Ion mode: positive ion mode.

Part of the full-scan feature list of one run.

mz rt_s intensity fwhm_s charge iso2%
538.545 957 6.1e1 8 - -
576.562 957 5.2e1 11 - -
550.551 957 5.0e1 7 - -
564.563 958 6.4e1 33 - -
566.582 958 6.9e1 5 1 -
636.654 959 4.8e1 10 - -
578.569 959 5.5e1 3 - -
554.574 959 4.7e1 15 - -
604.596 960 4.7e1 3 - -
552.561 960 6.6e1 31 - -
310.317 961 6.6e2 5 - -
576.573 961 5.2e1 4 - -
311.324 961 1.6e2 5 - -
524.530 961 4.5e1 9 - -
578.577 962 6.0e1 9 - -
618.616 962 4.7e1 5 - -
582.606 963 5.4e1 15 - -
596.625 964 4.7e1 6 - -
632.624 964 4.5e1 11 - -
566.575 965 6.4e1 7 - -
590.581 965 5.3e1 3 - -
632.616 965 5.2e1 5 - -
634.632 965 5.0e1 5 - -
568.601 965 4.8e1 4 - -
594.607 966 6.5e1 43 - -
568.588 966 5.6e1 16 - -
580.590 966 6.7e1 29 - -
634.641 966 5.4e1 7 - -
606.602 967 5.9e1 9 - -
596.610 967 4.6e1 10 - -
580.591 968 6.2e1 21 - -
608.616 968 6.0e1 17 - -
184.993 968 4.5e1 8 - -
139.996 969 5.3e1 20 - -
564.557 969 6.8e1 15 - -
636.650 969 4.9e1 17 - -
146.989 969 4.7e1 13 - -
538.549 969 4.5e1 4 - -
590.572 970 5.5e1 18 - -
622.636 970 5.0e1 13 1 -
632.629 970 4.9e1 3 - -
336.337 970 2.5e2 3 1 -
338.354 970 7.5e1 15 1 -
620.623 970 5.9e1 11 1 -
604.591 970 4.9e1 20 - -
319.310 971 6.5e1 4 - -
576.555 971 5.2e1 15 - -
566.575 972 5.9e1 29 - -
604.599 972 5.8e1 10 - -
608.627 972 5.3e1 4 - -
582.605 972 5.7e1 5 - -
564.563 973 4.6e1 17 - -
594.602 974 6.0e1 7 - -
648.649 974 4.6e1 5 - -
610.632 974 4.6e1 8 - -
606.600 975 5.9e1 6 - -
634.636 975 5.4e1 7 - -
592.594 977 5.8e1 7 1 -
592.585 978 5.7e1 4 - -
582.600 978 4.8e1 9 - -
578.570 978 6.1e1 11 - -
338.352 982 5.6e1 15 - -
594.610 982 5.9e1 7 - -
618.605 982 5.0e1 14 - -
611.189 983 5.1e1 4 - -
620.626 983 5.0e1 21 - -
610.201 984 9.4e1 7 - -
580.601 985 5.5e1 5 - -
596.621 985 4.5e1 18 - -
611.200 985 6.8e1 7 - -
578.567 985 4.8e1 4 - -
606.609 986 5.4e1 7 - -
568.586 986 5.4e1 5 - -
590.583 986 4.7e1 8 - -
338.357 987 4.6e1 5 - -
622.639 988 4.9e1 5 - -
144.989 989 9.5e1 65 - -
608.616 991 5.3e1 7 - -
580.595 991 4.6e1 13 - -
562.545 992 4.5e1 32 - -
101.075 994 1.5e2 70 - -
592.593 994 5.1e1 12 - -
594.613 995 5.5e1 11 - -
620.614 995 5.0e1 8 - -
578.571 997 4.8e1 20 - -
144.992 998 7.3e1 3 - -
413.275 999 8.2e2 4 1 -
391.293 999 6.3e2 4 1 -
803.564 999 1.8e2 2 1 -
149.029 999 1.5e2 5 - -
279.171 999 8.2e1 3 - -
436.360 999 5.4e1 4 - -
149.031 1000 1.3e2 6 - -
167.042 1000 5.0e1 4 - -
393.309 1001 2.5e2 4 1 -
338.353 1003 4.8e1 11 - -
594.609 1005 4.8e1 4 - -
538.183 1007 7.6e1 5 - -
536.177 1008 1.9e2 5 - -
537.180 1008 1.1e2 5 - -
576.553 1009 5.0e1 9 1 -
606.607 1010 5.9e1 27 - -
413.282 1011 9.5e1 7 - -
608.620 1011 5.2e1 4 - -
592.581 1012 5.5e1 7 - -
413.276 1014 7.3e1 7 - -
592.591 1014 5.8e1 6 - -
608.629 1015 5.0e1 6 - -
144.991 1016 5.4e1 4 - -
391.302 1016 4.9e1 2 - -
338.320 1019 2.6e3 2 - -
339.346 1019 1.7e3 3 - -
675.689 1019 7.9e2 3 1 14
338.792 1019 4.0e2 3 - -
338.877 1019 3.2e2 2 - -
321.324 1019 2.9e2 4 - -
340.363 1019 2.3e2 4 - -
266.181 1019 2.0e2 4 - -
406.339 1019 1.5e2 3 - -
322.333 1019 8.6e1 4 - -
251.192 1019 6.7e1 4 - -
226.190 1019 6.1e1 5 - -
338.632 1019 6.0e1 2 - -
284.193 1019 5.6e1 5 - -
193.167 1019 5.3e1 4 - -
250.185 1020 3.2e2 4 - -
228.205 1020 1.8e2 4 1 -
312.338 1021 1.6e2 4 - -
413.284 1022 5.9e1 8 - -
620.625 1022 5.8e1 11 - -
568.589 1023 5.3e1 11 - -
632.626 1023 4.8e1 6 - -
594.602 1024 8.5e1 23 - -
664.682 1024 5.0e1 4 - -
591.574 1025 5.6e1 7 - -
650.667 1025 5.1e1 7 - -
616.590 1025 4.8e1 12 - -
610.632 1025 5.1e1 3 - -
708.529 1026 9.3e1 5 - -
663.466 1026 9.3e1 6 - -
750.539 1026 2.4e2 6 1 -
764.545 1026 1.7e2 6 - -
685.453 1026 1.3e2 4 - -
763.533 1026 1.1e2 6 - -
742.515 1026 7.2e1 6 - -
580.593 1026 6.5e1 10 - -
566.569 1026 5.9e1 7 - -
582.608 1027 6.2e1 6 - -
686.439 1027 5.4e1 5 - -
552.553 1027 4.6e1 7 - -
690.691 1027 5.2e1 3 - -
590.570 1027 5.1e1 6 - -
632.618 1028 7.2e1 8 - -
624.638 1028 5.4e1 6 - -
618.604 1028 5.4e1 4 - -
604.586 1029 6.3e1 15 - -
662.674 1029 4.6e1 11 - -
608.628 1030 6.6e1 4 - -
648.640 1030 5.1e1 5 - -
634.635 1030 7.1e1 15 - -
564.565 1031 5.6e1 4 - -
616.582 1031 5.4e1 11 - -
618.610 1031 5.6e1 8 - -
636.654 1032 6.3e1 11 1 -
660.649 1032 5.8e1 12 - -
576.554 1032 5.7e1 8 - -
603.577 1032 5.0e1 5 - -
678.692 1032 4.8e1 7 - -
606.598 1032 7.4e1 7 - -
580.582 1032 6.5e1 3 - -
646.642 1032 5.2e1 5 - -
550.538 1032 4.9e1 3 - -
596.618 1034 5.9e1 9 - -
632.626 1034 5.7e1 10 - -
562.539 1034 5.0e1 4 - -
580.588 1035 6.2e1 4 - -
664.679 1035 5.5e1 4 - -
552.569 1035 6.2e1 3 - -
564.554 1035 5.8e1 25 - -
273.179 1035 4.6e1 5 - -
592.588 1036 7.7e1 27 - -
650.673 1036 5.0e1 4 - -
568.584 1036 5.7e1 21 - -
552.550 1037 5.4e1 4 - -
620.624 1038 6.7e1 4 - -
664.670 1038 5.2e1 3 - -
676.679 1038 4.8e1 5 - -
579.562 1038 4.5e1 12 - -
646.633 1038 6.2e1 16 - -
648.658 1038 5.3e1 4 - -
603.568 1038 4.9e1 13 - -
650.663 1039 6.3e1 4 - -
604.588 1039 5.4e1 6 - -
566.575 1040 6.9e1 18 - -
634.633 1040 5.9e1 5 - -
590.571 1040 6.1e1 14 - -
605.594 1041 4.5e1 10 - -
648.649 1042 5.7e1 6 1 -
660.631 1042 4.6e1 4 - -
580.587 1043 6.7e1 22 - -
